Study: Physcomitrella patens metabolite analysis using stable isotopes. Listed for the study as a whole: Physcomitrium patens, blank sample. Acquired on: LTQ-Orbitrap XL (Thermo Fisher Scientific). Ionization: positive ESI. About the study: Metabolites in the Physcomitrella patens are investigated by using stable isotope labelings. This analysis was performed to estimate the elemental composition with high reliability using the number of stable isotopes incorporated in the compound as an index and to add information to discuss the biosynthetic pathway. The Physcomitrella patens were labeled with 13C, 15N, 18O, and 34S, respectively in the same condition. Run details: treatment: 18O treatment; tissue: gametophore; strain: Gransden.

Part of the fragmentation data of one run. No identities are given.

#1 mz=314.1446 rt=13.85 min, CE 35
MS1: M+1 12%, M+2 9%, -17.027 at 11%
-----
134.9423;52
272.9085;3
295.2546;6
296.2367;31
296.9025;100
-----

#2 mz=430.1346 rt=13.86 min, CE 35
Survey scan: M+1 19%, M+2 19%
-----
136.1086;10
147.1172;5
165.0580;23
166.1514;3
182.1203;100
224.1920;12
272.0883;6
344.0855;8
350.1544;7
368.1481;8
376.1672;3
384.1398;16
394.2276;20
412.1156;44
-----

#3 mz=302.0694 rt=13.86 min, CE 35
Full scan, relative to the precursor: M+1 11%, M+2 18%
-----
122.0915;100
181.0978;14
260.9092;9
278.9316;4
284.0386;5
-----

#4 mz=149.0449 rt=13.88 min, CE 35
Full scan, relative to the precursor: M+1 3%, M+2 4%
-----
121.1087;4
133.0309;100
-----

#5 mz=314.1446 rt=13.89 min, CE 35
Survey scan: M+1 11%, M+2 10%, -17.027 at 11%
-----
134.9786;45
272.7438;3
295.2222;5
295.8517;4
296.7188;100
-----

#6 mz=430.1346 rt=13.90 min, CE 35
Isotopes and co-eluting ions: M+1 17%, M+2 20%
-----
136.0737;10
147.0650;5
165.0823;24
166.0668;5
182.0774;100
224.0999;8
267.1438;5
272.0925;4
344.2177;6
350.3029;6
368.2450;7
384.0903;15
394.1421;22
412.1624;45
-----

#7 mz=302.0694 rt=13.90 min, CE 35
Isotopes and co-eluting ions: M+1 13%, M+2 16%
-----
104.9633;2
122.1317;100
181.1116;14
260.9335;8
284.0187;2
-----

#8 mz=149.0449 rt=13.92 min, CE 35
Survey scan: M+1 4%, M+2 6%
-----
133.0246;100
-----

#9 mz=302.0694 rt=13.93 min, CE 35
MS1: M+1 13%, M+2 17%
-----
122.0500;100
181.1223;14
260.2126;3
260.8925;4
283.0461;3
284.1000;4
285.0631;4
287.0833;4
-----

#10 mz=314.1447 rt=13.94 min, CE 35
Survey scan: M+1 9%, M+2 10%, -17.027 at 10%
-----
134.9687;38
249.1394;3
249.9437;2
269.1166;4
272.9537;11
286.0227;6
295.8961;29
296.8252;100
298.0137;2
-----

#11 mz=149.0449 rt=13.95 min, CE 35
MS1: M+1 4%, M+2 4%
-----
121.0674;3
133.0149;100
-----

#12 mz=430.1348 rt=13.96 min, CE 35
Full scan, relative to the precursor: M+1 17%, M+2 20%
-----
147.0936;13
165.1130;28
166.2019;6
182.1898;100
224.2646;14
342.1908;17
344.1828;12
358.1442;7
368.1314;9
384.0641;9
388.8116;8
394.2218;23
412.0988;42
413.1178;7
-----

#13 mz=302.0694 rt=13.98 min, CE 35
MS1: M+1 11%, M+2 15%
-----
122.0344;100
137.1356;3
181.1011;19
204.1700;3
254.9735;3
256.1113;4
257.0435;4
260.2188;6
260.9032;10
261.9615;4
283.0351;7
284.2121;8
285.1720;8
287.0352;9
-----

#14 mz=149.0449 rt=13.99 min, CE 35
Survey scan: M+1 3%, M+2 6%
-----
121.1341;4
131.0635;2
133.0521;100
-----

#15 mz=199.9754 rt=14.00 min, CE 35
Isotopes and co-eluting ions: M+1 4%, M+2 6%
-----
158.9446;100
176.9043;4
-----

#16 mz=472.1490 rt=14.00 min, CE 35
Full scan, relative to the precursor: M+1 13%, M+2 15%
-----
207.0617;10
224.2168;100
314.3117;5
328.9819;2
366.8254;4
386.1586;5
410.1084;7
418.1300;10
419.1404;2
431.2024;2
436.0760;10
452.6966;2
454.2115;23
-----

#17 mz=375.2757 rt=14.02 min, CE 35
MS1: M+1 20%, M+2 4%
-----
260.1521;43
261.2350;6
282.0098;3
288.3073;15
316.2059;100
317.2314;19
-----

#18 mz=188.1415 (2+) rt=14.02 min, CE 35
-----
58.0795;21
59.0637;25
107.0821;100
126.1894;45
158.6991;35
170.0892;17
179.6466;54
210.2894;76
217.1614;21
232.1793;45
302.2351;67
303.2771;15
316.2600;40
317.2875;35
-----

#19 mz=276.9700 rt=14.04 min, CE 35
-----
202.9436;3
204.9599;100
235.9181;12
259.1992;8
-----

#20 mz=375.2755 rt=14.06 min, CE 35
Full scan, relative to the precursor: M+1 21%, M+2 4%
-----
260.1978;42
261.2888;5
288.2881;14
316.1899;100
317.2190;17
-----

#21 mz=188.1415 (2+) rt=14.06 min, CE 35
-----
58.0714;23
59.0558;26
60.1397;13
107.0851;100
126.0925;36
158.6742;22
179.6765;36
210.1822;71
217.2319;24
232.1663;43
302.2559;74
303.2570;12
316.2321;40
317.2318;30
-----

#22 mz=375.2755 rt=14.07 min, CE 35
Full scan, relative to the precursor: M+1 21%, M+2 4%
-----
260.2201;19
261.2108;32
288.2864;6
289.3045;13
316.3554;31
317.2377;100
-----

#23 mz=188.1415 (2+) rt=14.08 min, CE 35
-----
58.1027;27
59.0508;31
60.0390;14
107.0579;100
126.0972;33
158.7868;21
179.7710;41
210.1871;84
217.1999;22
232.1937;52
302.2867;76
304.2595;15
316.2730;40
317.2075;30
-----

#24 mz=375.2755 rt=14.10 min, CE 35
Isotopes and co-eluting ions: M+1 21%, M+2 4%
-----
260.1848;44
261.2732;6
288.2883;12
289.3591;2
316.2720;100
317.2557;17
-----

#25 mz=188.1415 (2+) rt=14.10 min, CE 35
-----
58.0711;25
59.0583;30
60.0881;13
107.1065;100
126.1340;39
158.6699;16
179.6898;23
210.1794;86
217.1339;23
232.2299;50
302.2035;73
303.3254;14
316.2455;45
317.2528;34
-----

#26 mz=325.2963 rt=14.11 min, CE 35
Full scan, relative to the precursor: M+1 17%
-----
196.1953;80
266.2450;100
-----

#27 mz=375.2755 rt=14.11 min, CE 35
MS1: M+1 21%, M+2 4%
-----
260.2469;17
261.2353;31
288.2705;4
289.3594;12
316.2065;21
317.2587;100
-----

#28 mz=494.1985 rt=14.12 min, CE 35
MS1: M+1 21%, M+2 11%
-----
291.1334;4
329.1412;9
347.1058;5
476.1264;100
-----

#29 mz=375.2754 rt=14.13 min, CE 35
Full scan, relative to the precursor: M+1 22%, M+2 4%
-----
260.1738;40
261.2940;7
288.2790;14
289.3193;2
316.2112;100
317.2882;19
-----

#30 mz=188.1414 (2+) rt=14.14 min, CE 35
-----
58.0166;27
59.0667;29
60.0755;12
107.0754;100
126.1778;39
158.7325;13
179.7191;26
210.1515;79
217.1756;19
232.1450;46
302.2343;77
303.1799;12
316.2730;49
317.3264;36
-----

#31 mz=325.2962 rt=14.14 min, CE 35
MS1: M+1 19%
-----
196.1736;80
266.2654;100
-----

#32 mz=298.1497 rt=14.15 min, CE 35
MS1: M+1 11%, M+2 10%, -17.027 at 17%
-----
101.0317;9
118.9743;62
280.0320;27
280.7673;100
282.1624;2
-----

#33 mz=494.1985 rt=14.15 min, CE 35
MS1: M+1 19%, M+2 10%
-----
291.1278;5
329.1678;10
347.1676;8
475.6645;15
476.2824;100
-----

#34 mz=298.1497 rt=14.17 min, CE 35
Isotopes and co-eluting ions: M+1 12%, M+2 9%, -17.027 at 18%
-----
101.0131;7
119.0447;59
280.7241;100
-----

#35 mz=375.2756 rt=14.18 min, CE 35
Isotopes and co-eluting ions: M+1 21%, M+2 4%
-----
260.1554;38
288.2661;13
316.2396;100
333.9740;3
-----

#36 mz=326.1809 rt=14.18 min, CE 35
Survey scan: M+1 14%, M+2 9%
-----
196.1688;85
238.2854;8
266.2775;100
267.3353;18
-----

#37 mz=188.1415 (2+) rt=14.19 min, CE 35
-----
58.0877;21
59.0714;28
60.1168;14
107.0825;100
126.1358;37
158.6456;50
179.6721;91
210.1195;77
217.2194;15
232.2659;46
302.2147;63
304.3762;16
316.2152;37
317.2768;31
-----

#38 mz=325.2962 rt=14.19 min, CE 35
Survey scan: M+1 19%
-----
196.1753;78
266.2386;100
304.9990;4
-----

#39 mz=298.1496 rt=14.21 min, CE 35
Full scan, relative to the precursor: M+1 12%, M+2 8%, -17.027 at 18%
-----
101.0573;8
118.9626;58
280.7115;100
-----

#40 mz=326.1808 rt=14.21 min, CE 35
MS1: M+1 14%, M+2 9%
-----
147.0518;2
196.1486;82
197.1817;12
238.2532;9
266.2426;100
267.2535;21
-----

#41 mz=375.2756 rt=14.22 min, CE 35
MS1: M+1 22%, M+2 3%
-----
260.2371;37
288.3127;13
316.2154;100
334.0013;2
-----

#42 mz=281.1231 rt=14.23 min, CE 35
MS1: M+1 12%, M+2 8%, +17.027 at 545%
-----
86.1016;4
101.0780;24
118.9709;65
165.1401;4
189.1324;4
235.1792;9
236.1676;13
239.9203;14
249.1256;8
253.0493;5
263.0424;44
265.0753;100
266.0515;10
281.1207;5
-----

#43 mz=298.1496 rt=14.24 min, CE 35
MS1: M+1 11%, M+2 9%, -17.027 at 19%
-----
101.1300;8
118.9438;61
280.7295;100
-----

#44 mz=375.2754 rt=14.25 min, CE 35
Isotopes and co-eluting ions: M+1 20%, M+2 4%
-----
260.1555;40
288.3475;14
316.2284;100
-----

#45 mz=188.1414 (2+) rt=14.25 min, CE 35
-----
58.0555;23
59.0859;26
60.0554;12
107.0693;100
126.0679;38
179.6724;11
210.1954;87
217.1779;20
232.2666;53
302.2720;80
303.3065;10
304.3110;10
316.2583;41
317.2440;34
-----

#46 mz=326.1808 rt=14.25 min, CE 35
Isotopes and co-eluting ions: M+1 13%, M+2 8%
-----
196.2065;69
197.1790;9
266.2710;100
267.2957;18
-----

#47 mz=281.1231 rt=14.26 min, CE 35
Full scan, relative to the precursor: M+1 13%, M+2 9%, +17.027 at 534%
-----
101.0397;17
118.9332;55
152.1786;6
207.0797;5
234.9841;15
236.1508;6
239.2352;6
239.9894;11
249.1226;6
253.1883;5
262.9479;46
263.8677;6
265.0282;100
266.1658;14
-----

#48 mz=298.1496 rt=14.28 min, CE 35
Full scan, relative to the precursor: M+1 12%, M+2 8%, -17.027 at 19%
-----
100.9976;8
119.0044;52
280.7263;100
-----

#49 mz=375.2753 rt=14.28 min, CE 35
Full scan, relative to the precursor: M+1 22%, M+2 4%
-----
260.1846;39
288.2584;13
316.2234;100
-----

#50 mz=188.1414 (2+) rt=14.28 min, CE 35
-----
58.0798;25
59.0717;26
60.0751;12
107.0605;100
126.0834;35
210.2243;70
211.3041;7
217.1828;19
232.1831;43
302.2121;77
303.2488;13
304.2775;8
316.3032;37
317.1855;28
-----

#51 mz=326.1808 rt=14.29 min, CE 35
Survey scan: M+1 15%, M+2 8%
-----
196.2256;70
197.2212;7
266.2487;100
267.2775;17
-----

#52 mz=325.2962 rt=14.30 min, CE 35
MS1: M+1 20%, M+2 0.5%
-----
196.2211;63
238.2914;7
266.2054;100
-----

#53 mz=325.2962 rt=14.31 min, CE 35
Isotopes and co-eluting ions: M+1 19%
-----
196.1728;67
197.2113;7
238.2948;6
266.2205;100
267.2818;17
-----

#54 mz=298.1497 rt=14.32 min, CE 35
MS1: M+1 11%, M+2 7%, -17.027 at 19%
-----
101.1199;7
118.9731;52
257.2333;2
277.9758;3
279.1309;3
280.0464;24
280.8128;100
282.1299;4
-----

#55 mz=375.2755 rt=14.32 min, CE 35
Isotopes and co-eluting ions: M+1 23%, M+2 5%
-----
260.2477;38
288.3420;13
316.2354;100
-----

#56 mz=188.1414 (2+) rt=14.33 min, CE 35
-----
58.0950;28
58.9993;26
60.0827;14
107.1368;100
126.0932;35
160.1865;18
170.1049;11
210.1719;73
217.1634;19
232.2150;54
302.2470;70
303.2024;13
316.3066;46
317.2506;28
-----

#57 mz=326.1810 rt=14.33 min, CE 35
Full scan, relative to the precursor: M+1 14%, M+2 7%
-----
196.2134;58
197.2019;10
266.2376;100
267.2355;28
-----

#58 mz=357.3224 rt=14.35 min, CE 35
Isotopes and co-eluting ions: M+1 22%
-----
182.1602;11
184.2137;3
185.2051;4
209.2653;3
210.1871;12
211.1536;8
212.1682;9
227.1371;7
241.2493;96
242.2603;15
269.1870;54
270.2677;15
281.2606;8
298.2839;100
-----

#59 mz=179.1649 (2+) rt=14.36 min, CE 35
-----
149.6490;10
170.7455;100
269.1774;13
286.2850;11
-----

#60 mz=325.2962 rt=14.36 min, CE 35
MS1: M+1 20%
-----
196.1819;54
238.2875;5
266.2444;100
-----

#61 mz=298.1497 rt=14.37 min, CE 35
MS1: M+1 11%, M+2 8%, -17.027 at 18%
-----
101.1131;7
119.0091;45
152.0462;14
166.1680;5
198.1923;6
253.2078;3
256.9465;7
279.8651;17
280.7321;100
282.0001;9
288.7207;4
-----

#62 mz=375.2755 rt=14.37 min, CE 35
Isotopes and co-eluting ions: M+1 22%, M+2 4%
-----
260.2050;38
288.3111;14
305.0714;4
316.2302;100
-----

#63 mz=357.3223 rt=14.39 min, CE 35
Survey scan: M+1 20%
-----
114.1006;23
141.1135;3
182.1037;10
210.0523;10
211.2231;10
227.2056;3
228.2041;4
241.2848;100
269.1918;53
270.2614;14
281.3429;6
298.2673;90
299.3056;15
338.9536;4
-----

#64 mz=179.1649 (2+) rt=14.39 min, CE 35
-----
149.6874;10
170.7177;100
241.3004;2
269.1971;13
286.2697;12
-----

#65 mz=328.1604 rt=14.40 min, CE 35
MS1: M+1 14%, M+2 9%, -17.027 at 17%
-----
103.1409;8
149.0311;46
268.3140;5
287.0872;3
310.0741;16
310.7723;100
-----

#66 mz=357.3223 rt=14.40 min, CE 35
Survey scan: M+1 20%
-----
182.1883;4
209.9815;5
211.1695;8
212.2579;7
228.1946;4
241.2674;37
242.2232;88
269.3170;23
270.3100;59
281.1955;7
282.2570;8
298.2484;19
299.2710;100
339.9103;5
-----

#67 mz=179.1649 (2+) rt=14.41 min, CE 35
-----
149.7648;9
170.8030;100
241.2587;2
269.1750;12
286.2950;10
-----

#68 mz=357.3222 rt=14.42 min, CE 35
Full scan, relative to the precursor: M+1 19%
-----
210.1099;7
211.2554;4
212.1360;4
227.2092;6
241.2513;100
269.2028;41
270.3370;10
280.3053;3
281.2914;6
298.2360;64
339.0061;2
-----

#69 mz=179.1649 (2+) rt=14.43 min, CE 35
-----
55.1239;2
149.6437;9
170.7038;100
241.2643;3
269.1711;14
286.3153;12
-----

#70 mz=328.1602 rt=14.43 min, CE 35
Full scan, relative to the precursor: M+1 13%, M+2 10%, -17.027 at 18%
-----
103.0530;7
149.1224;35
268.2806;10
310.6678;100
-----

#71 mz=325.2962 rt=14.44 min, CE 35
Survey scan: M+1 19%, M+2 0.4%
-----
196.1958;4
210.1760;25
238.2856;8
266.2595;100
-----

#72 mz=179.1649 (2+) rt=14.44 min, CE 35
-----
149.7144;9
170.7481;100
241.2658;2
269.1941;13
270.3349;2
286.2664;11
-----

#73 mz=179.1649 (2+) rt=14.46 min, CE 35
-----
55.0576;2
149.7771;12
170.8297;100
171.7186;2
241.2908;3
269.1554;14
286.2813;13
287.4195;2
-----

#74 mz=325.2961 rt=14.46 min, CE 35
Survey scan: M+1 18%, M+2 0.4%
-----
210.1865;29
238.2920;9
266.2451;100
-----

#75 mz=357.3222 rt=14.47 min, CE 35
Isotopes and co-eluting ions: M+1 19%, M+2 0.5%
-----
182.1298;7
185.2396;3
210.1153;7
211.2333;3
227.2292;5
228.2762;2
241.2263;100
269.2020;58
280.3316;3
281.3491;8
298.2449;91
-----

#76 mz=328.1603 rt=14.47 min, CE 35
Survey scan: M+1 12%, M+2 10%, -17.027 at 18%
-----
103.1385;8
149.0374;37
210.2473;3
212.1996;13
238.2701;3
267.2427;19
268.2950;68
269.3025;7
287.0209;3
309.0286;2
309.8799;10
310.8293;100
-----

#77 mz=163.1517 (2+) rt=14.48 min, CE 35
-----
58.0160;35
59.0387;61
60.1994;19
107.0927;6
133.7116;4
182.3145;9
210.1600;4
224.2058;72
225.3237;9
252.2473;100
253.2410;12
266.2185;28
267.2768;13
268.3792;4
-----

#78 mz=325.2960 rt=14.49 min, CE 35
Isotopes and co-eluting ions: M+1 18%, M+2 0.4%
-----
210.2086;32
211.2627;4
238.2482;9
266.2309;100
267.2607;16
-----

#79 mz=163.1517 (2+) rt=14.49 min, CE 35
-----
58.0862;38
59.0457;57
60.0899;19
133.6176;4
182.1543;9
210.2361;4
211.2777;5
224.2666;75
225.2515;5
252.2328;100
253.3030;13
266.2348;34
267.2400;16
268.3179;4
-----

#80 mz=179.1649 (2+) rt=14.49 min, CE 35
-----
149.6337;10
170.6775;100
241.3414;3
269.1797;13
286.2425;11
-----

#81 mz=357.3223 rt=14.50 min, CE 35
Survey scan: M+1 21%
-----
114.1217;22
141.0988;3
182.1803;6
210.1520;6
211.2046;5
227.2833;5
241.2503;100
269.1765;60
281.3275;8
298.2944;81
339.2804;2
-----

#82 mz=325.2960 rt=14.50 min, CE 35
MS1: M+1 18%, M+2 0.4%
-----
210.2182;17
211.2481;24
238.2660;3
267.2724;100
-----

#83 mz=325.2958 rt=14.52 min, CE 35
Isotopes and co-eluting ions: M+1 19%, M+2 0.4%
-----
210.2569;31
238.2868;8
266.2259;100
267.2741;15
-----

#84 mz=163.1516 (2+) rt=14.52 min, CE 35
-----
58.0783;38
59.0803;60
60.0485;19
133.7125;3
182.2551;7
210.3238;3
211.2300;4
224.2486;68
225.2724;11
252.2329;100
253.3113;10
266.2662;34
267.2032;15
268.2724;4
-----

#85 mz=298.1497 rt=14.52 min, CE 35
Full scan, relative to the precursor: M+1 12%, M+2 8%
-----
101.0696;25
119.0905;100
279.1197;3
-----

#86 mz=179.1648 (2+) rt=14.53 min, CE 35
-----
149.7319;9
170.7258;100
241.2094;2
269.1887;13
286.2768;12
-----

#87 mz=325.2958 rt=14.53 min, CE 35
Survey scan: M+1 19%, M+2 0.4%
-----
210.2063;16
211.2073;28
238.2911;3
267.3138;100
-----

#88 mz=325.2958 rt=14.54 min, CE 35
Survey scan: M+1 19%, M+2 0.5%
-----
210.1961;32
211.2607;4
238.2607;9
266.2714;100
-----

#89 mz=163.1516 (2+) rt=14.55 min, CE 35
-----
58.0192;30
59.0668;53
60.1642;18
133.8103;4
182.2596;7
210.2379;4
211.2009;4
224.1948;66
225.2851;5
252.2544;100
253.3664;10
266.2643;27
267.1985;19
268.2851;5
-----

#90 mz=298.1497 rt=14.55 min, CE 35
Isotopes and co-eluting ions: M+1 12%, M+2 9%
-----
101.0821;25
119.0435;100
279.8644;11
280.7772;32
-----

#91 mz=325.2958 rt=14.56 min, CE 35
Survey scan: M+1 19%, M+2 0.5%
-----
210.1851;15
211.2104;26
267.2905;100
-----
